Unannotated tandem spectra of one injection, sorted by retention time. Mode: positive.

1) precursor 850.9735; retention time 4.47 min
mz 364.0470 abund 4; mz 378.1069 abund 3; mz 379.1710 abund 3; mz 396.1544 abund 44; mz 396.2510 abund 4; mz 397.1215 abund 14; mz 558.2520 abund 3; mz 704.3683 abund 100; mz 704.5855 abund 6; mz 705.3715 abund 85; mz 705.5381 abund 11; mz 706.3605 abund 24; mz 706.5945 abund 3; mz 707.3242 abund 3

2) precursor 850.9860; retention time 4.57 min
mz 362.1158 abund 9; mz 396.1440 abund 19; mz 397.0788 abund 10; mz 397.9907 abund 5; mz 470.9283 abund 16; mz 669.8658 abund 6; mz 704.3838 abund 100; mz 705.3397 abund 77; mz 705.6124 abund 7; mz 706.4076 abund 51; mz 707.3353 abund 6; mz 803.1691 abund 14; mz 818.6785 abund 7; mz 831.3348 abund 7

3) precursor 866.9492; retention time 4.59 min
mz 396.1345 abund 13; mz 396.9593 abund 12; mz 412.1342 abund 23; mz 414.1046 abund 33; mz 627.1783 abund 12; mz 720.3308 abund 100; mz 721.4251 abund 56; mz 722.3627 abund 92; mz 722.5736 abund 11; mz 723.4025 abund 28; mz 848.4475 abund 15; mz 849.5572 abund 11; mz 850.4739 abund 23; mz 865.4345 abund 60

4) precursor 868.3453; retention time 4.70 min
mz 414.1376 abund 29; mz 415.1186 abund 14; mz 576.2941 abund 3; mz 577.2396 abund 6; mz 720.4308 abund 3; mz 722.4014 abund 100; mz 723.3625 abund 62; mz 723.5807 abund 5; mz 724.3384 abund 15; mz 724.4548 abund 2; mz 849.4554 abund 4; mz 850.3887 abund 10; mz 851.4871 abund 3; mz 866.4653 abund 24

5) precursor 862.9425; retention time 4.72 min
mz 390.1774 abund 78; mz 408.0903 abund 21; mz 414.8968 abund 30; mz 531.9908 abund 24; mz 549.9904 abund 30; mz 648.0844 abund 26; mz 705.8029 abund 20; mz 716.3350 abund 100; mz 716.5228 abund 23; mz 717.4874 abund 26; mz 773.3029 abund 22; mz 832.0217 abund 27; mz 843.1255 abund 27; mz 845.2648 abund 33

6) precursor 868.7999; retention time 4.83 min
mz 272.8658 abund 6; mz 380.1060 abund 5; mz 414.0516 abund 6; mz 576.1840 abund 8; mz 601.9917 abund 7; mz 722.3383 abund 14; mz 723.3882 abund 24; mz 724.3871 abund 13; mz 823.2723 abund 5; mz 850.4465 abund 100; mz 850.6306 abund 15; mz 851.4464 abund 56; mz 851.7741 abund 6; mz 852.5374 abund 15

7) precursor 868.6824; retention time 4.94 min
mz 398.1066 abund 18; mz 705.4161 abund 9; mz 706.3680 abund 24; mz 707.3440 abund 15; mz 708.5029 abund 6; mz 722.4201 abund 22; mz 723.2144 abund 6; mz 723.4455 abund 11; mz 786.9950 abund 6; mz 850.3979 abund 100; mz 850.5940 abund 30; mz 851.4971 abund 54; mz 852.5227 abund 20; mz 866.2897 abund 9

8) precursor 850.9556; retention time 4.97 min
mz 365.0676 abund 3; mz 378.1595 abund 4; mz 379.0746 abund 3; mz 396.1441 abund 37; mz 397.1475 abund 13; mz 398.1516 abund 12; mz 399.0615 abund 3; mz 560.2343 abund 4; mz 704.4100 abund 95; mz 704.6912 abund 4; mz 705.3804 abund 76; mz 706.3846 abund 100; mz 707.4429 abund 38; mz 848.4802 abund 5

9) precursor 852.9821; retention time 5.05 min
mz 367.0840 abund 2; mz 380.1794 abund 3; mz 382.0703 abund 1; mz 398.1581 abund 27; mz 399.1265 abund 11; mz 400.0273 abund 3; mz 400.2336 abund 2; mz 560.3201 abund 2; mz 561.3507 abund 2; mz 706.4147 abund 100; mz 707.4080 abund 73; mz 708.3954 abund 18; mz 709.4354 abund 4; mz 748.3973 abund 1

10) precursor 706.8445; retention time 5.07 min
mz 224.0529 abund 2; mz 366.0462 abund 4; mz 380.1515 abund 8; mz 381.1527 abund 3; mz 398.1245 abund 100; mz 398.6518 abund 2; mz 399.1629 abund 23; mz 400.1819 abund 5; mz 560.2116 abund 93; mz 560.3856 abund 24; mz 561.3096 abund 61; mz 562.2320 abund 13; mz 602.3970 abund 3; mz 680.0554 abund 3

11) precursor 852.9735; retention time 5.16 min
mz 380.1729 abund 2; mz 381.1159 abund 1; mz 398.1621 abund 24; mz 399.1750 abund 13; mz 560.1965 abund 1; mz 706.4231 abund 100; mz 706.6602 abund 8; mz 707.4220 abund 72; mz 708.3630 abund 16; mz 708.5582 abund 5; mz 709.3735 abund 4; mz 850.5182 abund 6

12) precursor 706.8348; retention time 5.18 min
mz 234.8968 abund 2; mz 366.1432 abund 2; mz 380.0989 abund 10; mz 380.9921 abund 2; mz 398.1239 abund 60; mz 399.1911 abund 21; mz 400.0926 abund 8; mz 460.3036 abund 2; mz 547.1686 abund 4; mz 560.2872 abund 100; mz 561.2460 abund 49; mz 562.2068 abund 13; mz 581.3363 abund 3; mz 690.3905 abund 3

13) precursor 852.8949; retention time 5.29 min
mz 398.1173 abund 33; mz 399.1730 abund 15; mz 561.2683 abund 2; mz 562.2415 abund 2; mz 705.4904 abund 2; mz 706.4128 abund 100; mz 707.4146 abund 86; mz 708.4302 abund 23; mz 709.4937 abund 4; mz 723.0854 abund 2; mz 750.2131 abund 2; mz 762.4312 abund 3; mz 763.4753 abund 3; mz 787.1540 abund 4

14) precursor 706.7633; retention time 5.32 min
mz 246.9905 abund 9; mz 380.1152 abund 20; mz 398.1692 abund 38; mz 399.1535 abund 16; mz 560.2767 abund 100; mz 561.1472 abund 21; mz 562.2413 abund 10; mz 583.1472 abund 11; mz 603.0598 abund 10; mz 628.0910 abund 10; mz 643.3180 abund 12; mz 649.3975 abund 8; mz 687.2610 abund 24; mz 690.2277 abund 8

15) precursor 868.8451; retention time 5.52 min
mz 396.0578 abund 6; mz 689.5219 abund 5; mz 722.3448 abund 24; mz 723.3540 abund 11; mz 794.2651 abund 5; mz 795.3234 abund 6; mz 836.3818 abund 65; mz 836.6514 abund 5; mz 837.4004 abund 25; mz 837.5667 abund 10; mz 838.3391 abund 15; mz 850.4850 abund 100; mz 851.4239 abund 44; mz 852.5457 abund 19

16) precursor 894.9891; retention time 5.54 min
mz 372.0215 abund 29; mz 735.4364 abund 38; mz 736.2726 abund 58; mz 747.0220 abund 29; mz 748.3965 abund 100; mz 748.6036 abund 29; mz 829.1284 abund 51; mz 832.5532 abund 49; mz 834.5482 abund 40; mz 849.2405 abund 46; mz 875.0218 abund 42; mz 877.3628 abund 53; mz 878.0135 abund 36; mz 893.4080 abund 81

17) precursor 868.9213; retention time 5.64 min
mz 396.0627 abund 50; mz 413.1261 abund 92; mz 415.1127 abund 27; mz 580.0529 abund 24; mz 634.1155 abund 20; mz 722.2458 abund 24; mz 724.3659 abund 20; mz 805.9595 abund 31; mz 836.3546 abund 70; mz 849.4378 abund 98; mz 850.5306 abund 100; mz 851.3751 abund 35; mz 851.5768 abund 35; mz 852.4189 abund 44

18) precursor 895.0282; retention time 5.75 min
mz 424.1494 abund 32; mz 658.3038 abund 27; mz 680.2719 abund 57; mz 698.2100 abund 43; mz 727.2095 abund 39; mz 748.3793 abund 77; mz 749.3350 abund 100; mz 751.1791 abund 28; mz 800.1780 abund 34; mz 835.4279 abund 39; mz 849.9906 abund 54; mz 857.0857 abund 37; mz 868.5532 abund 34; mz 877.0853 abund 29

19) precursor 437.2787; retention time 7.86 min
mz 168.9268 abund 3; mz 230.9241 abund 1; mz 242.9757 abund 21; mz 258.8969 abund 5; mz 277.0594 abund 9; mz 302.9448 abund 100; mz 303.9035 abund 29; mz 371.1358 abund 1; mz 376.9588 abund 8; mz 406.8937 abund 11; mz 407.8963 abund 3

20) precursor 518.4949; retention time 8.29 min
mz 183.9755 abund 100; mz 184.9339 abund 4; mz 500.1406 abund 96; mz 500.8412 abund 2; mz 501.1857 abund 24; mz 502.0160 abund 2

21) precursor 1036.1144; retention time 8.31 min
mz 500.0932 abund 44; mz 518.0867 abund 100; mz 518.2079 abund 22; mz 518.8345 abund 25; mz 519.2158 abund 56; mz 609.7406 abund 34; mz 701.3416 abund 31; mz 708.3029 abund 18; mz 891.3351 abund 18; mz 915.0575 abund 17; mz 927.7609 abund 22; mz 1017.3641 abund 28; mz 1018.1140 abund 23; mz 1018.4286 abund 28

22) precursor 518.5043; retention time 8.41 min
mz 183.9357 abund 25; mz 500.1254 abund 100; mz 501.1561 abund 27; mz 502.2022 abund 7

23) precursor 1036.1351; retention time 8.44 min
mz 500.1363 abund 45; mz 501.1020 abund 13; mz 502.1453 abund 2; mz 518.1611 abund 100; mz 519.1661 abund 25; mz 520.1483 abund 3; mz 532.0763 abund 7; mz 532.2725 abund 3; mz 621.2767 abund 21; mz 622.3246 abund 6; mz 878.9604 abund 2; mz 989.2673 abund 3; mz 1001.6469 abund 2; mz 1018.3691 abund 3

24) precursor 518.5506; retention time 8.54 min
mz 183.9963 abund 31; mz 185.0380 abund 4; mz 265.9594 abund 6; mz 305.9902 abund 4; mz 330.9884 abund 2; mz 333.0533 abund 4; mz 348.1461 abund 2; mz 470.8949 abund 2; mz 500.1473 abund 100; mz 501.1140 abund 33; mz 502.1148 abund 4

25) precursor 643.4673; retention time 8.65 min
mz 228.9593 abund 25; mz 287.9140 abund 24; mz 293.8654 abund 22; mz 329.8641 abund 27; mz 425.0222 abund 17; mz 475.9593 abund 33; mz 482.0757 abund 32; mz 494.2406 abund 26; mz 580.1683 abund 27; mz 599.2559 abund 52; mz 600.2510 abund 97; mz 624.9995 abund 33; mz 625.2173 abund 100; mz 626.2336 abund 73

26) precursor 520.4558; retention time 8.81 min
mz 183.9477 abund 100; mz 184.9763 abund 3; mz 502.1480 abund 76; mz 502.5164 abund 2; mz 503.1689 abund 16; mz 504.0492 abund 2; mz 504.3264 abund 2

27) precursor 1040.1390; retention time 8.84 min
mz 307.7639 abund 6; mz 502.1513 abund 40; mz 503.1142 abund 14; mz 520.1937 abund 100; mz 521.1691 abund 35; mz 522.3096 abund 7; mz 534.1993 abund 12; mz 536.2829 abund 6; mz 627.2093 abund 4; mz 703.3384 abund 16; mz 704.2483 abund 4; mz 1005.7408 abund 4; mz 1020.4077 abund 5; mz 1021.1781 abund 3

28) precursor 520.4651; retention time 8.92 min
mz 183.9481 abund 65; mz 185.0165 abund 3; mz 254.8658 abund 1; mz 257.8873 abund 3; mz 431.9086 abund 2; mz 436.9330 abund 2; mz 437.1396 abund 4; mz 437.9109 abund 1; mz 438.9157 abund 1; mz 439.2453 abund 1; mz 502.1595 abund 100; mz 502.5430 abund 1; mz 503.2321 abund 23; mz 504.0956 abund 3

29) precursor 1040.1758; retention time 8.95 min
mz 502.1614 abund 46; mz 503.1732 abund 13; mz 504.2499 abund 2; mz 520.1913 abund 100; mz 521.1880 abund 29; mz 522.1526 abund 5; mz 534.1533 abund 6; mz 534.5109 abund 2; mz 535.2664 abund 2; mz 623.2985 abund 25; mz 624.1746 abund 6; mz 624.3841 abund 6; mz 895.4598 abund 2; mz 1022.4414 abund 2

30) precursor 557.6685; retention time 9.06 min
mz 176.8028 abund 49; mz 185.8657 abund 52; mz 228.2433 abund 28; mz 305.0884 abund 82; mz 313.2407 abund 31; mz 320.8966 abund 49; mz 387.7410 abund 17; mz 416.2088 abund 21; mz 460.2722 abund 36; mz 501.1157 abund 22; mz 522.1781 abund 46; mz 529.3031 abund 77; mz 539.2443 abund 100; mz 541.3593 abund 71

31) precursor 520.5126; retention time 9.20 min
mz 183.8349 abund 10; mz 333.9593 abund 18; mz 437.1469 abund 19; mz 439.0533 abund 20; mz 459.1159 abund 5; mz 500.9938 abund 32; mz 502.2176 abund 100; mz 503.1685 abund 26

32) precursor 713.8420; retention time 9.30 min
mz 272.9039 abund 24; mz 287.0005 abund 33; mz 374.9906 abund 100; mz 420.0219 abund 23; mz 434.9250 abund 29; mz 463.0287 abund 95; mz 479.0786 abund 66; mz 507.0403 abund 42; mz 507.2787 abund 31; mz 601.1158 abund 28; mz 602.2575 abund 44; mz 641.2365 abund 37; mz 668.1157 abund 25; mz 697.5070 abund 27

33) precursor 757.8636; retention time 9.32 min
mz 361.0358 abund 31; mz 422.9617 abund 29; mz 431.0218 abund 31; mz 462.1784 abund 37; mz 481.2424 abund 58; mz 604.1474 abund 28; mz 685.3850 abund 39; mz 695.1910 abund 100; mz 712.0228 abund 55; mz 713.2408 abund 36; mz 738.4772 abund 48; mz 739.4908 abund 36; mz 740.3159 abund 51; mz 741.3038 abund 29

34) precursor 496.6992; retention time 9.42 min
mz 164.8031 abund 1; mz 183.9442 abund 35; mz 235.8904 abund 1; mz 257.8039 abund 1; mz 436.3967 abund 1; mz 478.1631 abund 100; mz 479.1353 abund 27; mz 480.1852 abund 13; mz 480.5108 abund 2

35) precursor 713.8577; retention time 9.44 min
mz 219.9280 abund 46; mz 227.0842 abund 43; mz 392.9563 abund 100; mz 404.1785 abund 62; mz 417.9908 abund 58; mz 451.5233 abund 91; mz 474.1145 abund 60; mz 479.9598 abund 45; mz 483.0559 abund 42; mz 508.1476 abund 52; mz 597.4282 abund 41; mz 641.1964 abund 46; mz 676.2103 abund 55; mz 695.3048 abund 57

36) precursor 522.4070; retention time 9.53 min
mz 183.9556 abund 100; mz 185.0073 abund 10; mz 386.9284 abund 3; mz 416.8661 abund 1; mz 418.1473 abund 2; mz 433.0789 abund 5; mz 438.9523 abund 3; mz 439.9592 abund 3; mz 503.3665 abund 1; mz 504.1520 abund 72; mz 504.4839 abund 2; mz 505.1477 abund 25; mz 506.2337 abund 3

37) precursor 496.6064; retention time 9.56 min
mz 171.1759 abund 5; mz 184.0219 abund 17; mz 188.0750 abund 1; mz 327.0200 abund 4; mz 390.9908 abund 7; mz 436.9893 abund 3; mz 460.8975 abund 20; mz 462.2105 abund 9; mz 477.1108 abund 2; mz 478.1584 abund 29; mz 479.0260 abund 34; mz 479.4267 abund 10; mz 480.1820 abund 100; mz 480.4765 abund 11

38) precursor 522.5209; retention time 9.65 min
mz 183.9766 abund 26; mz 184.9590 abund 1; mz 257.8997 abund 1; mz 504.1856 abund 100; mz 505.2028 abund 29; mz 506.0811 abund 1

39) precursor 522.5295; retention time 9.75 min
mz 151.1154 abund 2; mz 183.9263 abund 10; mz 339.0527 abund 1; mz 339.3053 abund 4; mz 441.0536 abund 1; mz 445.1164 abund 2; mz 446.0221 abund 2; mz 504.1417 abund 100; mz 505.0243 abund 6; mz 505.2907 abund 14; mz 506.0934 abund 3

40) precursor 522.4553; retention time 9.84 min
mz 177.0215 abund 5; mz 184.0567 abund 6; mz 186.0213 abund 4; mz 249.8034 abund 19; mz 385.3369 abund 6; mz 395.0807 abund 8; mz 435.8659 abund 7; mz 439.1012 abund 20; mz 444.7721 abund 30; mz 503.1783 abund 8; mz 504.1872 abund 100; mz 505.0595 abund 15; mz 505.2307 abund 17; mz 506.3361 abund 10

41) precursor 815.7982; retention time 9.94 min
mz 315.0505 abund 27; mz 463.0846 abund 18; mz 464.0479 abund 17; mz 523.0876 abund 13; mz 551.1729 abund 89; mz 552.1479 abund 14; mz 567.1868 abund 25; mz 689.3627 abund 14; mz 690.3299 abund 17; mz 729.3188 abund 100; mz 730.2806 abund 49; mz 730.4556 abund 28; mz 731.4025 abund 16; mz 744.3053 abund 14

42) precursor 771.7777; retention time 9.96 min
mz 331.0394 abund 9; mz 418.9855 abund 22; mz 463.0490 abund 10; mz 478.9898 abund 14; mz 507.1482 abund 40; mz 524.1474 abund 9; mz 525.1239 abund 10; mz 551.1155 abund 18; mz 645.2052 abund 19; mz 685.2703 abund 100; mz 686.3398 abund 27; mz 687.3409 abund 11; mz 699.4255 abund 9; mz 752.4810 abund 20

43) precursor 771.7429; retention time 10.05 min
mz 330.9369 abund 67; mz 390.9134 abund 37; mz 507.0847 abund 83; mz 584.2013 abund 35; mz 645.2359 abund 40; mz 670.0854 abund 39; mz 685.3331 abund 100; mz 686.3195 abund 39; mz 713.2380 abund 51; mz 738.2094 abund 42; mz 750.9631 abund 37; mz 752.4396 abund 58; mz 754.2028 abund 36; mz 755.5775 abund 55

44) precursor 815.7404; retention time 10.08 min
mz 347.0844 abund 65; mz 357.0733 abund 61; mz 358.8664 abund 60; mz 409.9062 abund 100; mz 462.8417 abund 76; mz 551.1310 abund 61; mz 576.3052 abund 63; mz 689.2670 abund 100; mz 729.3932 abund 81; mz 730.2736 abund 73; mz 769.0223 abund 68; mz 772.3978 abund 58; mz 785.4279 abund 61; mz 797.4241 abund 62

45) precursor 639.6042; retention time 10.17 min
mz 195.9251 abund 23; mz 282.8969 abund 51; mz 392.7720 abund 20; mz 405.1472 abund 28; mz 418.8701 abund 29; mz 426.8361 abund 22; mz 511.0843 abund 27; mz 513.0341 abund 100; mz 549.2105 abund 27; mz 554.3203 abund 24; mz 575.7095 abund 42; mz 620.3979 abund 33; mz 621.1251 abund 25; mz 630.8030 abund 35

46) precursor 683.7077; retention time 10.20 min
mz 274.8031 abund 43; mz 341.0530 abund 46; mz 368.9279 abund 36; mz 418.8047 abund 46; mz 556.9109 abund 35; mz 569.6804 abund 56; mz 597.2435 abund 36; mz 637.2410 abund 57; mz 640.3168 abund 38; mz 648.4026 abund 100; mz 664.1469 abund 45; mz 664.4005 abund 37; mz 665.3759 abund 73; mz 665.6352 abund 64

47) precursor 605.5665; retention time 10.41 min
mz 209.0220 abund 19; mz 278.0530 abund 20; mz 303.9284 abund 20; mz 304.9908 abund 19; mz 366.8480 abund 24; mz 376.1155 abund 22; mz 440.2718 abund 20; mz 521.8707 abund 48; mz 522.9388 abund 57; mz 523.9106 abund 100; mz 525.2692 abund 22; mz 531.0217 abund 32; mz 561.2190 abund 24; mz 587.4100 abund 52

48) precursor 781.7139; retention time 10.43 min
mz 336.0129 abund 56; mz 649.2720 abund 84; mz 697.8969 abund 47; mz 698.1545 abund 44; mz 698.9594 abund 42; mz 700.0883 abund 49; mz 700.9923 abund 52; mz 733.9606 abund 94; mz 740.2719 abund 51; mz 762.1170 abund 39; mz 762.4164 abund 38; mz 762.8353 abund 75; mz 763.4052 abund 100; mz 764.4360 abund 67

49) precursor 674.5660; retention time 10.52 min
mz 183.9821 abund 72; mz 251.9593 abund 48; mz 393.1810 abund 100; mz 408.0219 abund 52; mz 434.9282 abund 93; mz 473.2090 abund 40; mz 531.2120 abund 44; mz 549.2092 abund 50; mz 550.1467 abund 42; mz 552.1597 abund 74; mz 577.3347 abund 48; mz 594.2410 abund 45; mz 595.4307 abund 55; mz 637.2091 abund 55

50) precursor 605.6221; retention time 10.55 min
mz 228.8972 abund 43; mz 321.8351 abund 26; mz 352.0530 abund 19; mz 438.9567 abund 22; mz 486.2416 abund 29; mz 522.2458 abund 32; mz 522.5085 abund 47; mz 522.6440 abund 19; mz 523.1749 abund 25; mz 524.0858 abund 32; mz 545.9720 abund 20; mz 586.2965 abund 19; mz 587.2886 abund 100; mz 588.4423 abund 43

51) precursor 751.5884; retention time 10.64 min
mz 394.4636 abund 18; mz 411.4904 abund 12; mz 437.0686 abund 28; mz 494.0218 abund 20; mz 552.2899 abund 21; mz 552.5031 abund 12; mz 569.1708 abund 100; mz 570.1366 abund 66; mz 570.4830 abund 28; mz 588.4908 abund 15; mz 668.1417 abund 21; mz 694.1786 abund 13; mz 732.3693 abund 15; mz 733.3232 abund 11

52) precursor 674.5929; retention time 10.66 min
mz 257.1468 abund 49; mz 336.9297 abund 33; mz 340.9282 abund 37; mz 351.1781 abund 100; mz 412.0891 abund 35; mz 448.9190 abund 48; mz 478.2093 abund 30; mz 585.8970 abund 34; mz 593.4788 abund 43; mz 600.2717 abund 26; mz 603.0259 abund 23; mz 613.9025 abund 30; mz 656.8732 abund 22; mz 672.8341 abund 30

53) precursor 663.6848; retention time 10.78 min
mz 305.0844 abund 9; mz 390.8044 abund 9; mz 475.2720 abund 11; mz 481.0640 abund 100; mz 482.0784 abund 20; mz 548.9610 abund 10; mz 551.2900 abund 12; mz 580.0387 abund 13; mz 581.9283 abund 12; mz 583.1488 abund 14; mz 607.2016 abund 35; mz 616.0945 abund 9; mz 619.2903 abund 13; mz 628.2414 abund 16

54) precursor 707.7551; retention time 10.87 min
mz 258.9283 abund 76; mz 307.8655 abund 36; mz 333.9263 abund 100; mz 370.3274 abund 68; mz 385.1085 abund 37; mz 407.0843 abund 64; mz 414.9329 abund 51; mz 450.9600 abund 39; mz 525.1714 abund 43; mz 532.1193 abund 38; mz 575.4226 abund 37; mz 624.8997 abund 43; mz 625.9695 abund 74; mz 689.5234 abund 47

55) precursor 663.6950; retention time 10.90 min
mz 254.8973 abund 32; mz 395.1172 abund 28; mz 424.0219 abund 34; mz 482.1257 abund 68; mz 498.9594 abund 35; mz 523.2898 abund 32; mz 549.1862 abund 32; mz 551.2811 abund 37; mz 552.0242 abund 27; mz 580.8771 abund 100; mz 607.1965 abund 79; mz 619.5219 abund 28; mz 628.8435 abund 41; mz 644.5101 abund 65

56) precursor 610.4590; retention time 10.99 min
mz 225.9063 abund 3; mz 263.8655 abund 3; mz 278.8527 abund 2; mz 279.9187 abund 2; mz 283.9641 abund 3; mz 309.8933 abund 4; mz 311.9049 abund 2; mz 313.9495 abund 2; mz 325.7817 abund 2; mz 327.9836 abund 5; mz 329.9233 abund 19; mz 331.9651 abund 100; mz 332.9395 abund 16; mz 350.2449 abund 2

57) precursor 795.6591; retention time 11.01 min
mz 392.9369 abund 15; mz 441.9278 abund 31; mz 467.0068 abund 11; mz 470.9760 abund 29; mz 674.3170 abund 17; mz 704.3945 abund 15; mz 713.1990 abund 12; mz 715.1757 abund 53; mz 748.2984 abund 72; mz 749.2435 abund 34; mz 750.2764 abund 16; mz 777.3984 abund 18; mz 778.3639 abund 100; mz 779.3635 abund 16

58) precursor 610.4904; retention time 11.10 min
mz 183.8655 abund 4; mz 255.8566 abund 4; mz 266.1154 abund 3; mz 266.9596 abund 4; mz 281.3346 abund 3; mz 314.0089 abund 6; mz 329.9495 abund 13; mz 330.9951 abund 7; mz 331.9528 abund 100; mz 332.9227 abund 22; mz 548.3659 abund 5; mz 551.3283 abund 4; mz 567.4012 abund 4; mz 591.2640 abund 3

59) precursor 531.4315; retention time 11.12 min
mz 236.1156 abund 42; mz 311.0840 abund 22; mz 340.2717 abund 38; mz 411.0896 abund 100; mz 411.2190 abund 32; mz 412.1035 abund 100; mz 443.0215 abund 32; mz 449.0378 abund 32; mz 451.0221 abund 52; mz 452.1154 abund 21; mz 483.2420 abund 50; mz 512.2719 abund 46; mz 513.3269 abund 53; mz 528.9904 abund 19

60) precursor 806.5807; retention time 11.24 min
mz 265.9557 abund 5; mz 266.9304 abund 3; mz 283.9561 abund 5; mz 383.9887 abund 64; mz 384.9635 abund 15; mz 386.0239 abund 4; mz 543.8693 abund 3; mz 545.1273 abund 32; mz 546.0848 abund 10; mz 591.2048 abund 5; mz 613.2295 abund 4; mz 645.2175 abund 100; mz 646.2043 abund 25; mz 647.2144 abund 7

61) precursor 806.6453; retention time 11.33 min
mz 383.9317 abund 100; mz 451.9905 abund 16; mz 545.0974 abund 19; mz 546.2788 abund 16; mz 552.1469 abund 15; mz 592.1871 abund 21; mz 613.1583 abund 35; mz 645.1225 abund 52; mz 645.3185 abund 55; mz 646.1970 abund 42; mz 689.3467 abund 23; mz 723.2958 abund 49; mz 727.4305 abund 21; mz 787.6279 abund 21

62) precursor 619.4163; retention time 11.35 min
mz 305.9282 abund 33; mz 353.2093 abund 37; mz 375.1467 abund 29; mz 383.3050 abund 41; mz 434.9905 abund 26; mz 476.1796 abund 29; mz 499.1843 abund 43; mz 532.3033 abund 27; mz 561.1157 abund 26; mz 583.3678 abund 33; mz 600.2786 abund 100; mz 601.2343 abund 40; mz 601.5176 abund 29; mz 614.6898 abund 23

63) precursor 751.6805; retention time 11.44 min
mz 425.1298 abund 27; mz 490.0534 abund 19; mz 497.1304 abund 23; mz 549.8655 abund 19; mz 631.4023 abund 100; mz 632.3346 abund 35; mz 668.2781 abund 60; mz 669.2319 abund 51; mz 669.4260 abund 27; mz 670.1800 abund 26; mz 711.3822 abund 34; mz 714.3923 abund 20; mz 733.4430 abund 35; mz 734.5884 abund 18

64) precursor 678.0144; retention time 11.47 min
mz 251.8973 abund 29; mz 254.9281 abund 30; mz 312.9772 abund 26; mz 394.9854 abund 65; mz 462.2720 abund 58; mz 488.2408 abund 28; mz 535.2430 abund 26; mz 537.1923 abund 30; mz 580.8712 abund 26; mz 586.8759 abund 47; mz 597.1400 abund 100; mz 619.4284 abund 38; mz 641.2855 abund 28; mz 660.2502 abund 32

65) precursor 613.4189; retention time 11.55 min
mz 284.1472 abund 7; mz 306.1470 abund 5; mz 399.0843 abund 5; mz 410.8839 abund 9; mz 463.0253 abund 8; mz 465.0524 abund 7; mz 487.1816 abund 7; mz 530.5839 abund 9; mz 531.0358 abund 93; mz 532.0390 abund 100; mz 532.9608 abund 21; mz 551.2838 abund 6; mz 596.2835 abund 7; mz 610.8350 abund 10

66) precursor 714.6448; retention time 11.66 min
mz 310.0038 abund 4; mz 623.4194 abund 4; mz 624.3052 abund 2; mz 638.4888 abund 3; mz 639.4457 abund 2; mz 640.3853 abund 46; mz 641.3770 abund 26; mz 666.3257 abund 3; mz 667.4053 abund 2; mz 694.4890 abund 10; mz 695.4689 abund 6; mz 696.3566 abund 100; mz 696.5756 abund 9; mz 697.3400 abund 34

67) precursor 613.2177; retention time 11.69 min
mz 227.8655 abund 22; mz 283.0014 abund 30; mz 284.8573 abund 28; mz 313.1315 abund 31; mz 328.8949 abund 26; mz 329.1741 abund 25; mz 411.1470 abund 20; mz 446.0876 abund 22; mz 523.2870 abund 29; mz 531.1191 abund 32; mz 567.2411 abund 100; mz 567.7437 abund 21; mz 568.3295 abund 23; mz 575.0533 abund 24

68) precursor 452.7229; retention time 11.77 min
mz 172.1172 abund 6; mz 173.1630 abund 1; mz 184.0954 abund 5; mz 310.2460 abund 12; mz 311.2618 abund 2; mz 312.2268 abund 100; mz 313.2323 abund 21; mz 314.1289 abund 1; mz 434.9431 abund 1

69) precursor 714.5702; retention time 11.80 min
mz 265.0532 abund 3; mz 310.0406 abund 4; mz 325.0701 abund 3; mz 365.9832 abund 4; mz 495.1634 abund 4; mz 640.3376 abund 45; mz 641.4059 abund 17; mz 666.1517 abund 5; mz 668.3027 abund 4; mz 694.6587 abund 4; mz 695.2709 abund 6; mz 695.5138 abund 11; mz 696.3850 abund 100; mz 697.3079 abund 48

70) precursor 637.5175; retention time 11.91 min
mz 215.1155 abund 17; mz 252.0531 abund 34; mz 300.9592 abund 18; mz 357.0735 abund 55; mz 477.0534 abund 20; mz 534.2728 abund 18; mz 554.9337 abund 100; mz 557.0227 abund 36; mz 577.3795 abund 23; mz 603.1500 abund 21; mz 618.2697 abund 21; mz 619.2256 abund 35; mz 620.1553 abund 23; mz 620.3182 abund 25

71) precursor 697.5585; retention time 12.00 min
mz 286.7092 abund 51; mz 334.0416 abund 28; mz 404.9597 abund 42; mz 441.0760 abund 75; mz 527.2436 abund 28; mz 546.7135 abund 30; mz 614.0901 abund 42; mz 615.0793 abund 100; mz 616.2825 abund 45; mz 632.4279 abund 31; mz 654.3319 abund 42; mz 679.3618 abund 34; mz 680.6282 abund 53; mz 681.5239 abund 29

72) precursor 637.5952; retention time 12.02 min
mz 210.8971 abund 19; mz 335.0842 abund 20; mz 356.9935 abund 47; mz 357.9910 abund 19; mz 382.1135 abund 30; mz 420.6783 abund 21; mz 430.1161 abund 19; mz 554.9884 abund 100; mz 555.7983 abund 34; mz 556.1238 abund 31; mz 556.9682 abund 63; mz 576.4993 abund 21; mz 577.0848 abund 25; mz 621.3689 abund 24

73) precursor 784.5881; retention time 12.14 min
mz 283.1483 abund 55; mz 501.2006 abund 58; mz 502.1283 abund 18; mz 503.1390 abund 17; mz 527.2086 abund 89; mz 528.2682 abund 27; mz 529.1166 abund 23; mz 599.4397 abund 51; mz 600.3440 abund 16; mz 702.0188 abund 18; mz 766.5042 abund 29; mz 768.3168 abund 22; mz 782.4529 abund 100; mz 782.9814 abund 53

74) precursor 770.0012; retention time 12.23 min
mz 279.0458 abund 16; mz 294.9933 abund 32; mz 296.9495 abund 13; mz 309.0018 abund 100; mz 310.9623 abund 40; mz 322.9959 abund 16; mz 324.9387 abund 56; mz 326.9915 abund 21; mz 410.9862 abund 32; mz 411.9852 abund 19; mz 412.9657 abund 19; mz 489.2141 abund 17; mz 515.2221 abund 52; mz 751.5771 abund 13

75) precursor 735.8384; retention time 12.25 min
mz 336.9141 abund 30; mz 418.9594 abund 32; mz 419.9792 abund 29; mz 479.1989 abund 54; mz 480.2125 abund 63; mz 593.1842 abund 44; mz 634.2720 abund 45; mz 635.2618 abund 32; mz 654.2468 abund 100; mz 655.2577 abund 39; mz 661.4009 abund 34; mz 672.2413 abund 38; mz 701.3293 abund 34; mz 718.2228 abund 33

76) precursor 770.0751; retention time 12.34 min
mz 309.1227 abund 21; mz 310.0412 abund 23; mz 489.1760 abund 49; mz 512.2156 abund 12; mz 513.1140 abund 15; mz 515.2028 abund 100; mz 516.3093 abund 23; mz 599.3390 abund 28; mz 599.5374 abund 18; mz 688.3011 abund 21; mz 688.4824 abund 13; mz 722.3415 abund 23; mz 752.3841 abund 13; mz 753.4604 abund 24

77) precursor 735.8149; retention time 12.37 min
mz 456.1722 abund 46; mz 457.1333 abund 27; mz 479.2206 abund 41; mz 480.2080 abund 64; mz 634.2952 abund 100; mz 635.3094 abund 43; mz 636.2934 abund 58; mz 653.3316 abund 31; mz 654.2359 abund 70; mz 701.2546 abund 26; mz 716.3701 abund 58; mz 717.4495 abund 29; mz 718.4473 abund 36; mz 719.4014 abund 29

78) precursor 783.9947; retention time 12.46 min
mz 499.1576 abund 10; mz 501.2024 abund 83; mz 502.3020 abund 13; mz 527.2523 abund 100; mz 528.2023 abund 34; mz 529.2578 abund 11; mz 599.4413 abund 50; mz 600.4172 abund 19; mz 625.5227 abund 8; mz 697.5779 abund 11; mz 700.3576 abund 21; mz 701.1672 abund 13; mz 701.4189 abund 13; mz 765.4867 abund 11

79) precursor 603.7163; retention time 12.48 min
mz 229.0218 abund 23; mz 334.1157 abund 22; mz 345.1156 abund 20; mz 375.0233 abund 27; mz 377.1153 abund 17; mz 381.1479 abund 22; mz 386.2593 abund 27; mz 396.3029 abund 24; mz 413.8344 abund 19; mz 520.9803 abund 100; mz 521.9387 abund 38; mz 522.7831 abund 17; mz 584.2845 abund 20; mz 585.0853 abund 21

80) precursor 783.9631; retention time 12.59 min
mz 500.1194 abund 6; mz 501.2070 abund 51; mz 502.2363 abund 19; mz 503.2043 abund 16; mz 527.2530 abund 100; mz 528.2282 abund 33; mz 529.2513 abund 8; mz 577.4099 abund 9; mz 578.4186 abund 10; mz 599.4058 abund 29; mz 600.4388 abund 9; mz 625.4865 abund 7; mz 700.4523 abund 15; mz 701.4499 abund 10

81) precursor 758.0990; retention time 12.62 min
mz 475.1823 abund 9; mz 501.2095 abund 100; mz 502.2387 abund 29; mz 503.1776 abund 11; mz 551.4023 abund 6; mz 573.4003 abund 14; mz 574.3458 abund 12; mz 599.3922 abund 15; mz 600.3812 abund 8; mz 671.5059 abund 5; mz 700.5223 abund 6; mz 738.4304 abund 6; mz 741.3585 abund 6; mz 756.5789 abund 7

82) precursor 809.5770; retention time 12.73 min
mz 525.1975 abund 17; mz 527.1635 abund 65; mz 528.2137 abund 24; mz 529.2638 abund 22; mz 530.2233 abund 10; mz 603.5170 abund 14; mz 625.3639 abund 40; mz 626.4429 abund 15; mz 637.4006 abund 6; mz 726.2465 abund 10; mz 785.0428 abund 5; mz 789.5710 abund 9; mz 792.3075 abund 6; mz 807.5373 abund 100

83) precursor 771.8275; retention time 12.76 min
mz 433.0833 abund 13; mz 489.1861 abund 49; mz 515.2198 abund 100; mz 516.2889 abund 29; mz 575.4189 abund 12; mz 599.4306 abund 27; mz 600.4922 abund 29; mz 681.4538 abund 41; mz 727.3040 abund 16; mz 752.5276 abund 21; mz 753.4415 abund 27; mz 754.5590 abund 14; mz 755.2375 abund 19; mz 755.5551 abund 16

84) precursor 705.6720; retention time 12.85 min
mz 208.9971 abund 14; mz 563.4388 abund 100; mz 564.4497 abund 46; mz 565.4540 abund 19; mz 566.2444 abund 22; mz 604.2361 abund 25; mz 660.3982 abund 16; mz 661.2483 abund 17; mz 669.2645 abund 20; mz 670.3088 abund 22; mz 671.3518 abund 16; mz 686.4660 abund 17; mz 687.4692 abund 34; mz 689.4354 abund 34

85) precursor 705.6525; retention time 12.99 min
mz 301.0532 abund 33; mz 367.0422 abund 26; mz 368.0514 abund 46; mz 524.8656 abund 32; mz 544.9281 abund 30; mz 563.4448 abund 100; mz 564.4408 abund 40; mz 565.3483 abund 26; mz 603.1470 abund 26; mz 623.0553 abund 37; mz 637.0883 abund 35; mz 649.2648 abund 31; mz 668.3987 abund 36; mz 686.5170 abund 26

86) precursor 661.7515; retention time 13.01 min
mz 335.9498 abund 100; mz 363.9541 abund 57; mz 374.8531 abund 39; mz 449.9993 abund 42; mz 490.1554 abund 43; mz 549.2280 abund 78; mz 551.2976 abund 96; mz 577.2226 abund 69; mz 578.1441 abund 48; mz 588.4294 abund 55; mz 618.4679 abund 42; mz 626.3874 abund 50; mz 642.4823 abund 53; mz 644.5188 abund 39

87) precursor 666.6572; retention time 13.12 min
mz 281.1295 abund 2; mz 283.1534 abund 99; mz 284.1037 abund 19; mz 309.0939 abund 100; mz 310.1548 abund 12; mz 311.1124 abund 8; mz 358.0974 abund 2; mz 383.9849 abund 2; mz 583.0603 abund 4; mz 584.9269 abund 2; mz 631.3239 abund 3; mz 637.6469 abund 2; mz 647.4764 abund 2; mz 648.4805 abund 2

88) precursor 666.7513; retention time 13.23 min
mz 283.0884 abund 45; mz 300.9282 abund 15; mz 309.1264 abund 100; mz 399.0969 abund 15; mz 408.8680 abund 15; mz 482.1156 abund 22; mz 583.1271 abund 59; mz 593.2870 abund 24; mz 605.4095 abund 18; mz 615.5222 abund 16; mz 629.3376 abund 24; mz 646.9658 abund 15; mz 647.5416 abund 20; mz 648.5236 abund 32

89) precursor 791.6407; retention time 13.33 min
mz 507.1916 abund 7; mz 509.1985 abund 9; mz 513.3294 abund 18; mz 537.0413 abund 10; mz 552.2406 abund 7; mz 616.2720 abund 7; mz 645.4773 abund 7; mz 651.3267 abund 8; mz 709.2773 abund 100; mz 710.2658 abund 42; mz 711.2780 abund 15; mz 711.4817 abund 16; mz 750.4913 abund 7; mz 755.2065 abund 8

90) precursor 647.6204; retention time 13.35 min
mz 290.9941 abund 16; mz 295.1000 abund 14; mz 328.9662 abund 22; mz 346.9725 abund 16; mz 385.0486 abund 30; mz 441.0606 abund 100; mz 442.1725 abund 11; mz 564.0704 abund 15; mz 591.2887 abund 50; mz 592.3293 abund 35; mz 593.3094 abund 14; mz 603.3048 abund 20; mz 613.3804 abund 12; mz 630.3533 abund 13

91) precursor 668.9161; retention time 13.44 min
mz 282.7769 abund 1; mz 283.1407 abund 77; mz 284.1046 abund 9; mz 285.1151 abund 2; mz 311.1492 abund 100; mz 312.1416 abund 21; mz 313.1428 abund 2; mz 386.1390 abund 2; mz 425.1438 abund 2; mz 589.4237 abund 1; mz 633.2327 abund 1; mz 649.3809 abund 2

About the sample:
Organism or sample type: Fungi
Instrument: amaZon X
Preparation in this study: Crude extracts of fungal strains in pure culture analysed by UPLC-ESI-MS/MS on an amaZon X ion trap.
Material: crude extract of pure fungal culture
Method: UPLC-ESI-MS/MS, amaZon X
Setting: root endosphere isolate
Project: Metabolomics-based chemotaxonomy of root endophytic fungi - UPLC-ESI-MS/MS dataset
